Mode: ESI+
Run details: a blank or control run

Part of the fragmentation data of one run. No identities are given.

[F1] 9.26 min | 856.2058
{"msms": [[223.0644, 13], [224.0691, 5], [225.0666, 6], [281.0540, 7], [285.0102, 8], [299.0638, 8], [300.0729, 4], [301.0608, 10], [341.0125, 5], [355.0710, 25], [356.0685, 23], [357.0691, 29], [358.0677, 12], [359.0309, 7], [360.0341, 5], [371.0996, 9], [372.1025, 5], [373.1002, 7], [430.0845, 6], [431.0856, 11], [432.0883, 4], [856.2067, 100]]}

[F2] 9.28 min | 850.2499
{"msms": [[223.0651, 23], [224.0665, 8], [225.0448, 10], [267.0010, 8], [281.0512, 21], [285.0082, 19], [297.0829, 8], [299.0640, 34], [300.0647, 12], [341.0174, 15], [355.0706, 100], [356.0709, 36], [357.0694, 24], [359.0255, 25], [361.0331, 9], [371.1013, 47], [372.1004, 16], [373.0962, 10], [429.0897, 30], [430.0880, 10], [445.1211, 11], [808.0005, 9]]}

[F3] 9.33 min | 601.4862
{"msms": [[164.9860, 34], [179.0015, 92], [180.0011, 17], [180.9806, 34], [194.9962, 68], [195.9963, 12], [196.9759, 20], [197.0121, 53], [198.0129, 10], [198.9917, 25], [210.9914, 31], [213.0073, 48], [214.0084, 10], [214.9859, 27], [229.0016, 54], [230.0023, 10], [249.0800, 17], [263.0963, 15], [267.0904, 19], [281.1049, 25], [283.0849, 12], [601.4861, 100]]}

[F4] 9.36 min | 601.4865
{"msms": [[164.9858, 29], [179.0015, 89], [180.0018, 16], [180.9812, 28], [194.9963, 62], [195.9954, 11], [196.9768, 13], [197.0111, 47], [198.0119, 7], [198.9926, 23], [210.9909, 25], [213.0069, 45], [214.9865, 23], [229.0018, 44], [230.0030, 7], [247.0122, 8], [249.0804, 13], [263.0958, 8], [267.0906, 22], [281.1067, 18], [283.0864, 9], [601.4860, 100]]}

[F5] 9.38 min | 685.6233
{"msms": [[105.0727, 11], [153.0035, 11], [223.0637, 12], [341.0182, 11], [355.2945, 11], [359.0277, 28], [360.0275, 12], [384.3259, 62], [385.3309, 16], [386.3421, 100], [387.3409, 32], [388.3504, 16], [401.1324, 10], [401.3499, 20], [403.3672, 27], [457.2014, 13], [513.2554, 69], [514.2587, 18], [569.3207, 36], [570.3154, 14], [625.3742, 19], [667.6093, 30]]}

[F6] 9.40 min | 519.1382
{"msms": [[147.0676, 21], [149.0434, 37], [225.0452, 31], [226.0441, 11], [239.0994, 12], [281.0516, 54], [299.0592, 100], [300.0608, 23], [301.0583, 13], [344.9801, 18], [347.1803, 13], [415.0340, 19], [516.3911, 16], [517.3766, 58]]}

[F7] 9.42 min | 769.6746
{"msms": [[164.9865, 6], [166.9852, 3], [179.0023, 24], [180.0018, 7], [180.9808, 8], [194.9951, 22], [195.9978, 7], [196.9750, 7], [197.0109, 10], [198.9921, 8], [210.9927, 7], [213.0051, 15], [214.9870, 7], [229.0023, 16], [229.9998, 3], [267.0923, 4], [281.1044, 16], [435.2745, 11], [436.2835, 4], [449.2925, 4], [450.2981, 3], [769.6749, 100]]}

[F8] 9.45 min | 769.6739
{"msms": [[164.9841, 8], [179.0000, 29], [180.0039, 8], [180.9824, 5], [194.9960, 20], [196.9742, 9], [197.0085, 17], [198.9883, 6], [210.9934, 10], [213.0068, 19], [214.0015, 5], [214.9840, 10], [229.0031, 15], [247.0137, 5], [249.0809, 5], [263.0976, 8], [267.0892, 10], [281.1049, 9], [435.2835, 9], [436.2811, 7], [449.2945, 6], [769.6739, 100]]}

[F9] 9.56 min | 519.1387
{"msms": [[147.0660, 18], [149.0443, 25], [167.0564, 33], [207.0315, 17], [221.0842, 14], [223.0621, 30], [225.0422, 31], [226.0435, 20], [239.0981, 14], [281.0534, 58], [282.0504, 28], [284.0403, 16], [298.3467, 17], [299.0611, 100], [300.0626, 18], [301.0615, 15], [326.9694, 20], [344.9823, 23], [347.1795, 16], [517.2698, 14], [517.3683, 29]]}

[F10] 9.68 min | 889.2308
{"msms": [[147.0644, 13], [149.0451, 25], [221.0858, 37], [225.0439, 31], [239.0955, 35], [240.0948, 17], [281.0532, 25], [285.0133, 15], [295.1034, 12], [299.0609, 41], [341.0180, 30], [342.0185, 16], [343.0173, 12], [355.0702, 100], [356.0715, 24], [357.0674, 28], [359.0287, 62], [360.0300, 17], [361.0268, 12], [429.0891, 59], [430.0894, 25], [431.0892, 18]]}

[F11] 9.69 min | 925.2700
{"msms": [[223.0636, 21], [225.0431, 7], [281.0523, 13], [285.0101, 13], [297.0848, 11], [299.0637, 27], [341.0178, 21], [355.0708, 100], [356.0701, 35], [357.0701, 23], [359.0283, 24], [360.0269, 9], [371.1013, 38], [372.1024, 21], [373.1016, 13], [429.0904, 41], [430.0905, 13], [431.0890, 10], [445.1194, 17], [446.1167, 9], [922.0096, 62], [923.0056, 15]]}

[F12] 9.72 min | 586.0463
{"msms": [[123.0792, 2], [193.1914, 2], [248.9814, 2], [308.2982, 4], [329.9594, 3], [391.9736, 4], [393.9669, 9], [411.9826, 3], [413.9784, 7], [455.9923, 11], [475.9961, 10], [494.0115, 3], [496.0070, 3], [558.0170, 100], [559.0184, 21], [560.0244, 3], [586.0516, 39]]}

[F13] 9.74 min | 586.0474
{"msms": [[193.1944, 2], [282.2851, 2], [311.0012, 3], [331.9541, 3], [350.9461, 2], [351.9648, 2], [391.9716, 3], [393.9731, 5], [394.9604, 3], [411.9741, 3], [413.9779, 4], [435.9781, 2], [455.9887, 6], [475.9940, 13], [494.0019, 2], [495.9989, 4], [540.0053, 2], [558.0164, 100], [559.0180, 10], [560.0197, 2], [583.2690, 2], [586.0463, 29]]}

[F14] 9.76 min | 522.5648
{"msms": [[149.0443, 8], [207.0292, 8], [214.8910, 5], [223.0641, 9], [225.0426, 7], [239.0963, 4], [270.2797, 5], [281.0545, 8], [282.0505, 7], [299.0608, 14], [300.0618, 5], [301.0571, 5], [480.5471, 4], [519.3749, 4], [520.2960, 4], [522.5615, 100]]}

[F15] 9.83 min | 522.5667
{"msms": [[147.0639, 4], [149.0447, 10], [207.0288, 7], [221.0888, 5], [223.0650, 5], [225.0437, 17], [226.0453, 11], [268.2633, 33], [279.1526, 5], [281.0490, 12], [281.2935, 6], [282.2787, 24], [298.3491, 7], [299.0602, 9], [299.3049, 8], [300.0606, 6], [301.0610, 6], [522.5663, 100]]}

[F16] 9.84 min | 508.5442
{"msms": [[214.8891, 6], [254.2492, 20], [255.2536, 5], [256.2589, 6], [282.2782, 12], [505.3452, 5], [508.5481, 100]]}

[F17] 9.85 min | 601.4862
{"msms": [[164.9854, 28], [179.0014, 71], [180.0013, 14], [180.9806, 25], [194.9962, 58], [195.9973, 12], [196.9766, 12], [197.0115, 39], [198.0130, 9], [198.9917, 16], [210.9912, 26], [213.0066, 39], [214.0060, 7], [214.9866, 21], [229.0020, 37], [249.0796, 17], [263.0952, 9], [265.0758, 7], [267.0901, 20], [281.1060, 18], [283.0866, 8], [601.4866, 100]]}

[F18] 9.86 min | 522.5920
{"msms": [[149.0472, 8], [207.0347, 5], [223.0618, 11], [225.0416, 8], [240.2299, 4], [267.2825, 5], [268.2646, 39], [269.2623, 9], [281.0495, 14], [282.0480, 5], [282.2820, 49], [283.2817, 6], [299.0594, 14], [299.3062, 11], [300.0627, 11], [301.0540, 4], [522.5947, 100]]}

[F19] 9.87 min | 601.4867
{"msms": [[164.9858, 31], [179.0013, 74], [180.0013, 13], [180.9809, 28], [194.9965, 57], [195.9966, 10], [196.9765, 13], [197.0119, 42], [198.0126, 8], [198.9917, 20], [210.9909, 22], [213.0069, 39], [214.9865, 20], [229.0020, 43], [230.0030, 7], [247.0128, 9], [249.0796, 17], [263.0940, 8], [267.0902, 17], [281.1060, 15], [283.0855, 8], [601.4861, 100]]}

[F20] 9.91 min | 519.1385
{"msms": [[147.0638, 31], [149.0445, 39], [167.0609, 21], [207.0342, 15], [223.0625, 13], [225.0455, 23], [268.2613, 11], [270.3213, 11], [281.0520, 65], [282.0515, 18], [285.0119, 13], [291.1073, 14], [299.0631, 100], [301.0611, 21], [326.9595, 33], [341.0295, 12], [347.1776, 19], [516.3546, 11], [517.3695, 35]]}

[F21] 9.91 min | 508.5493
{"msms": [[193.0855, 5], [226.2129, 7], [254.2482, 17], [255.2464, 6], [281.1335, 5], [282.2811, 17], [284.2960, 7], [310.3140, 5], [505.3340, 5], [506.3183, 5], [508.5456, 100]]}

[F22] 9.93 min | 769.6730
{"msms": [[164.9862, 10], [179.0022, 18], [180.0006, 5], [180.9807, 5], [194.9964, 17], [196.9784, 4], [197.0099, 9], [198.9911, 6], [210.9923, 6], [213.0063, 19], [214.9876, 6], [229.0035, 16], [249.0773, 5], [267.0880, 4], [281.1007, 7], [435.2767, 9], [449.2951, 7], [450.2936, 6], [517.3927, 5], [769.6732, 100]]}

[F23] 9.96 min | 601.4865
{"msms": [[164.9858, 32], [179.0013, 83], [180.0017, 17], [180.9810, 30], [194.9964, 65], [195.9965, 12], [196.9762, 16], [197.0117, 49], [198.0122, 8], [198.9913, 19], [210.9912, 26], [213.0067, 41], [214.9862, 22], [229.0018, 43], [230.0017, 8], [247.0137, 7], [249.0794, 16], [263.0950, 8], [267.0903, 19], [281.1056, 15], [283.0869, 8], [601.4860, 100]]}

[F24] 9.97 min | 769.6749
{"msms": [[164.9868, 6], [179.0015, 24], [180.9967, 5], [194.9960, 13], [195.9953, 4], [196.9775, 4], [197.0119, 18], [198.0118, 3], [198.9944, 8], [210.9907, 11], [211.9902, 3], [213.0073, 13], [214.9863, 10], [229.0015, 14], [249.0824, 5], [265.0765, 5], [267.0913, 4], [281.1045, 3], [417.2720, 5], [435.2770, 11], [449.2945, 4], [769.6727, 100]]}

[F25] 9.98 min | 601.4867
{"msms": [[164.9857, 33], [179.0013, 81], [180.0015, 15], [180.9811, 31], [194.9962, 65], [195.9968, 12], [196.9769, 15], [197.0119, 46], [198.0121, 8], [198.9916, 21], [210.9915, 26], [213.0068, 42], [214.9867, 23], [229.0020, 46], [230.0022, 9], [247.0124, 9], [249.0797, 16], [263.0948, 10], [267.0902, 19], [281.1061, 17], [283.0859, 8], [601.4859, 100]]}

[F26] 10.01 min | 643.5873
{"msms": [[121.0140, 100], [122.0122, 12], [137.0084, 99], [139.0066, 9], [153.0029, 60], [154.0006, 10], [155.0204, 19], [171.0134, 60], [179.0026, 15], [180.9833, 10], [210.9948, 10], [213.0074, 12], [214.9870, 14], [283.2657, 9], [373.2980, 26], [391.3069, 75], [392.3080, 30], [601.4868, 50], [602.4858, 34], [603.4888, 15], [641.4802, 60], [643.5873, 58]]}
